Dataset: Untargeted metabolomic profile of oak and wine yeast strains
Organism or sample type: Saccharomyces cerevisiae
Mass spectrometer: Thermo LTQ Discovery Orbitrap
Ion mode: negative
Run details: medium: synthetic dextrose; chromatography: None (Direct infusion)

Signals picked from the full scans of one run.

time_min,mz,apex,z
0.05,76.970,8.8e5,-
0.07,367.106,1.0e6,-
0.07,307.196,1.0e6,1
0.07,366.110,2.4e5,-
0.07,168.028,1.6e5,-
0.07,359.120,1.4e5,-
0.07,337.206,1.4e5,-
0.07,328.059,1.2e5,-
0.07,173.105,1.1e5,-
0.07,325.126,8.8e4,-
0.07,178.973,4.5e4,-
0.07,265.021,3.9e4,-
0.08,96.961,1.2e7,-
0.08,293.180,7.3e5,-
0.08,279.164,5.3e5,-
0.08,216.919,3.0e5,-
0.08,178.964,2.7e5,-
0.08,111.009,2.3e5,-
0.08,299.006,2.0e5,-
0.08,238.892,1.8e5,-
0.08,118.943,1.5e5,-
0.08,393.085,1.2e5,-
0.08,238.985,9.8e4,-
0.08,479.070,8.7e4,-
0.08,208.974,8.6e4,-
0.08,360.972,7.1e4,-
0.08,265.012,6.9e4,-
0.08,426.026,5.6e4,-
0.08,276.848,4.7e4,-
0.08,295.176,3.1e4,-
0.08,129.020,2.7e4,-
0.09,379.070,2.0e5,-
0.09,338.989,1.9e5,-
0.09,285.010,1.5e5,-
0.09,323.190,1.1e5,-
0.09,272.089,9.2e4,-
0.09,378.073,7.7e4,-
0.09,374.816,6.8e4,-
0.09,156.928,6.7e4,-
0.09,309.175,6.2e4,-
0.09,339.201,4.2e4,-
0.09,148.992,4.0e4,-
0.09,677.499,3.9e4,-
0.09,284.014,3.6e4,-
0.09,191.021,2.5e4,-
0.10,259.023,1.7e5,-
0.10,118.981,9.6e4,-
0.10,358.842,6.0e4,-
0.10,157.124,4.3e4,-
0.10,309.192,4.2e4,-
0.10,456.809,4.5e4,-
0.10,217.909,3.5e4,-
0.11,265.149,3.2e5,-
0.11,218.906,2.0e5,-
0.11,332.848,3.0e4,-
0.12,571.290,5.6e4,-
0.12,241.012,3.8e4,-
0.13,79.958,2.9e6,-
0.13,216.910,2.7e6,-
0.13,352.834,4.8e5,-
0.13,336.859,2.8e5,-
0.13,299.260,2.3e5,1
0.13,143.047,1.1e5,-
0.13,81.954,9.1e4,-
0.13,354.830,7.1e4,-
0.13,218.914,4.3e4,-
0.13,428.819,4.0e4,-
0.13,115.077,3.0e4,-
0.14,255.233,2.9e6,1
0.14,227.202,2.0e6,1
0.14,98.956,9.2e5,-
0.14,281.249,4.7e5,1
0.14,101.025,4.4e5,-
0.14,330.851,2.3e5,-
0.14,314.878,2.2e5,-
0.14,253.218,1.8e5,1
0.14,271.228,1.7e5,-
0.14,171.140,1.1e5,-
0.14,294.183,1.0e5,-
0.14,195.927,8.3e4,-
0.14,450.801,8.0e4,-
0.14,297.244,7.3e4,-
0.14,269.213,6.9e4,-
0.14,116.072,6.2e4,-
0.14,311.169,5.7e4,-
0.14,421.227,4.5e4,-
0.14,316.873,3.2e4,-
0.14,275.018,3.1e4,-
0.14,187.098,2.9e4,-
0.15,96.961,2.1e7,-
0.15,194.928,7.1e6,-
0.15,196.924,4.8e5,-
0.15,78.959,4.3e5,-
0.15,102.057,4.0e5,-
0.15,59.014,1.7e5,-
0.15,199.171,1.3e5,-
0.15,97.960,1.3e5,-
0.15,196.932,1.1e5,-
0.15,325.185,9.9e4,-
0.15,91.041,9.5e4,-
0.15,88.041,8.4e4,-
0.15,131.036,7.3e4,-
0.15,292.896,6.2e4,-
0.15,266.152,4.6e4,-
0.15,266.959,4.6e4,-
0.15,466.774,4.5e4,-
0.15,164.072,3.2e4,-
0.15,98.965,1.3e5,-
0.15,130.088,1.1e5,-
0.15,472.783,9.2e4,-
0.15,190.964,8.7e4,-
0.15,234.884,7.9e4,-
0.15,87.009,7.3e4,-
0.15,132.997,5.2e4,-
0.15,114.057,4.7e4,-
0.15,504.730,3.6e4,-
0.15,233.884,3.6e4,-
0.15,311.296,2.7e4,-
0.16,234.879,1.2e5,-
0.16,488.756,9.8e4,-
0.16,254.904,6.1e4,-
0.16,241.218,5.2e4,-
0.16,356.991,4.0e4,-
0.17,96.961,1.7e7,-
0.17,232.884,2.1e6,-
0.17,194.937,1.0e6,-
0.17,368.808,2.3e5,-
0.17,244.014,6.1e4,-
0.17,138.981,3.5e4,-
0.17,83.014,3.3e4,-
0.17,313.045,2.7e4,-
0.18,404.045,1.6e5,-
0.18,174.938,1.1e5,-
0.18,383.115,5.5e4,-
0.19,232.893,2.9e5,-
0.19,111.009,2.5e5,-
0.19,379.070,2.1e5,-
0.19,393.086,1.2e5,-
0.19,390.791,9.3e4,-
0.19,206.938,9.1e4,-
0.19,95.014,6.7e4,-
0.19,280.995,5.3e4,-
0.19,243.030,4.6e4,-
0.19,310.013,3.6e4,-
0.19,284.014,3.2e4,-
0.19,272.057,2.2e5,-
0.19,224.948,1.2e5,-
0.19,406.766,3.9e4,-
0.19,285.271,3.1e4,-
0.20,277.024,1.6e6,1
0.20,277.034,4.9e5,1
0.20,132.031,4.1e5,-
0.20,314.980,2.2e5,-
0.20,326.110,1.8e5,-
0.20,495.044,1.7e5,-
0.20,108.997,8.8e4,-
0.20,280.986,8.0e4,-
0.20,265.996,7.2e4,-
0.20,184.986,6.5e4,-
0.20,281.970,5.6e4,-
0.20,302.968,4.6e4,-
0.20,171.007,4.0e4,-
0.20,243.040,3.9e4,-
0.20,376.946,3.6e4,-
0.20,205.036,3.1e4,-
0.21,113.025,4.3e5,-
0.21,306.077,3.2e5,-
0.21,71.014,2.8e5,-
0.21,128.036,2.7e5,-
0.21,168.991,1.5e5,-
0.21,434.930,1.2e5,-
0.21,254.959,1.1e5,-
0.21,127.052,9.3e4,-
0.21,321.064,8.7e4,-
0.21,232.903,6.1e4,-
0.21,378.073,5.5e4,-
0.21,265.022,5.4e4,-
0.21,363.111,5.3e4,-
0.21,289.034,4.9e4,-
0.21,215.033,4.9e4,-
0.21,281.979,4.2e4,-
0.21,352.936,4.2e4,-
0.21,212.045,3.5e4,-
0.21,309.028,3.4e4,-
0.21,783.108,3.4e4,-
0.22,146.046,1.8e6,1
0.22,131.083,4.1e5,-
0.22,174.089,3.3e5,-
0.22,254.866,2.0e5,-
0.22,134.917,1.8e5,-
0.22,85.030,1.5e5,-
0.22,450.904,1.4e5,-
0.22,354.153,1.2e5,-
0.22,156.992,1.0e5,-
0.22,205.053,7.7e4,-
0.22,194.947,7.6e4,-
0.22,174.078,7.3e4,-
0.22,344.033,7.3e4,-
0.22,188.057,4.1e4,-
0.22,157.032,3.9e4,-
0.22,517.025,3.7e4,-
0.22,318.943,3.3e4,-
0.23,145.062,1.2e6,1
0.23,366.110,7.1e5,-
0.23,325.126,2.9e5,-
0.23,184.002,1.8e5,-
0.23,270.840,1.4e5,-
0.23,168.028,1.2e5,-
0.23,125.025,1.2e5,-
0.23,292.822,8.6e4,-
0.23,303.952,8.3e4,-
0.23,228.919,8.0e4,-
0.23,335.080,7.4e4,-
0.23,319.926,6.5e4,-
0.23,555.157,6.2e4,-
0.23,246.067,5.5e4,-
0.23,115.041,5.2e4,-
0.23,238.902,4.9e4,-
0.23,472.886,4.5e4,-
0.23,104.036,4.4e4,-
0.23,173.094,4.1e4,-
0.23,266.005,3.8e4,-
0.23,352.225,3.7e4,-
0.23,212.946,3.6e4,-
0.23,439.274,3.4e4,-
0.23,318.952,2.8e4,-
0.23,117.037,2.5e4,-
0.23,196.986,2.3e4,-
0.23,367.106,2.7e6,1
0.23,247.064,2.1e5,-
0.23,307.085,1.5e5,-
0.23,187.043,9.6e4,-
0.23,154.063,8.8e4,-
0.23,276.848,8.7e4,-
0.23,139.008,5.1e4,-
0.23,361.008,4.9e4,-
0.23,244.893,4.6e4,-
0.23,277.074,4.5e4,-
0.23,308.796,4.1e4,-
0.23,254.969,2.8e4,-
0.23,66.086,2.2e4,-
0.24,217.013,6.4e4,-
0.24,353.168,4.9e4,-
0.24,199.002,3.6e4,-
0.25,425.258,2.7e4,-
0.26,216.125,4.3e4,-
0.27,179.057,1.2e6,1
0.27,359.120,5.5e5,1
0.27,89.025,4.5e5,-
0.27,119.036,2.0e5,-
0.27,143.036,1.5e5,-
0.27,283.030,1.0e5,-
0.27,336.963,8.0e4,-
0.27,118.052,7.6e4,-
0.27,153.018,6.1e4,-
0.27,167.044,6.0e4,-
0.28,161.046,2.4e5,-
0.28,281.109,1.1e5,-
0.28,141.018,9.8e4,-
0.28,183.018,7.0e4,-
0.28,158.971,6.9e4,-
0.28,252.886,5.1e4,-
0.29,112.986,4.2e4,-
0.29,216.956,3.5e4,-
0.29,132.937,3.3e4,-
0.29,290.871,2.9e4,-
0.30,251.097,4.5e4,-
0.31,238.860,5.2e4,-
0.31,225.008,3.8e4,-
0.31,346.838,3.6e4,-
0.32,268.860,4.0e4,-
0.32,93.035,3.3e4,-
0.32,330.864,3.2e4,-
0.32,222.886,1.0e5,-
0.32,290.842,5.0e4,-
0.33,66.086,2.8e4,-
0.34,236.862,2.1e5,-
0.34,358.800,7.3e4,-
0.34,196.963,6.3e4,-
0.34,304.849,4.3e4,-
0.34,199.171,3.8e4,-
0.34,288.875,3.4e4,-
0.35,336.818,5.0e4,-
0.35,297.244,2.6e4,-
0.36,145.099,6.0e4,-
0.36,147.068,5.4e4,-
0.36,783.114,4.2e4,-
0.36,196.839,2.8e4,-
0.37,94.981,2.4e6,-
0.37,211.061,9.6e4,-
0.38,173.105,2.5e5,-
0.39,159.007,1.4e5,-
0.39,311.296,5.7e4,-
0.39,279.002,3.1e4,-
0.39,248.870,3.0e4,-
0.39,278.852,2.7e4,-
0.39,76.963,2.7e4,-
0.40,157.064,1.6e5,-
0.40,320.844,1.1e5,-
0.40,195.775,5.6e4,-
0.40,699.832,4.6e4,-
0.41,198.906,6.6e4,-
0.41,220.888,7.0e5,-
0.41,254.875,1.7e5,-
0.41,115.017,1.2e5,-
0.41,318.901,8.6e4,-
0.41,270.849,7.3e4,-
0.41,230.950,5.8e4,-
0.41,178.964,3.1e4,-
0.41,302.891,2.6e4,-
0.42,154.916,5.0e4,-
0.42,188.903,4.0e4,-
0.42,295.265,3.7e4,-
0.42,235.042,3.1e4,-
0.43,304.870,9.1e4,-
0.43,266.881,2.8e4,-
0.43,174.108,1.8e4,-
0.44,160.950,2.6e5,-
0.44,116.960,2.4e5,-
0.44,342.826,1.6e5,-
0.44,276.854,1.5e5,-
0.44,60.993,6.9e4,-
0.44,262.878,4.6e4,-
0.44,327.302,4.2e4,-
0.44,348.826,3.6e4,-
0.44,357.059,2.7e4,-
0.45,308.199,5.5e4,-
0.45,274.868,2.9e4,-
0.45,485.997,4.3e4,-
0.45,323.190,3.4e4,-
0.45,196.791,2.3e4,-
0.46,150.948,4.7e4,-
0.47,382.819,4.0e4,-
0.47,199.171,3.2e4,-
0.48,338.857,5.9e4,-
0.48,344.824,3.8e4,-
0.48,220.981,3.5e4,-
0.49,76.963,2.7e4,-
0.50,171.140,3.4e4,-
0.50,308.928,5.0e4,-
0.52,485.991,4.5e4,-
0.52,225.008,3.9e4,-
0.52,78.967,3.5e4,-
0.53,328.850,5.4e4,-
0.53,317.025,5.2e4,-
0.53,241.217,2.8e4,-
0.54,94.981,2.8e6,-
0.54,76.970,9.5e5,-
0.54,260.880,2.7e5,-
0.54,100.986,1.3e5,-
0.54,354.832,4.9e4,-
0.54,269.249,4.2e4,-
0.54,274.868,3.4e4,-
0.55,322.883,3.6e4,-
0.55,252.961,3.1e4,-
0.55,216.125,3.1e4,-
0.56,302.891,2.3e4,-
0.57,195.784,4.5e4,-
0.58,399.747,3.5e4,-
0.58,77.970,5.0e4,-
0.58,680.339,3.2e4,-
0.60,116.963,5.0e4,-
0.60,157.124,3.6e4,-
0.61,78.967,3.5e4,-
0.62,354.834,4.2e4,-
0.62,220.981,3.8e4,-
0.62,173.958,2.8e4,-
0.64,783.103,3.5e4,-
0.67,76.970,8.5e5,-
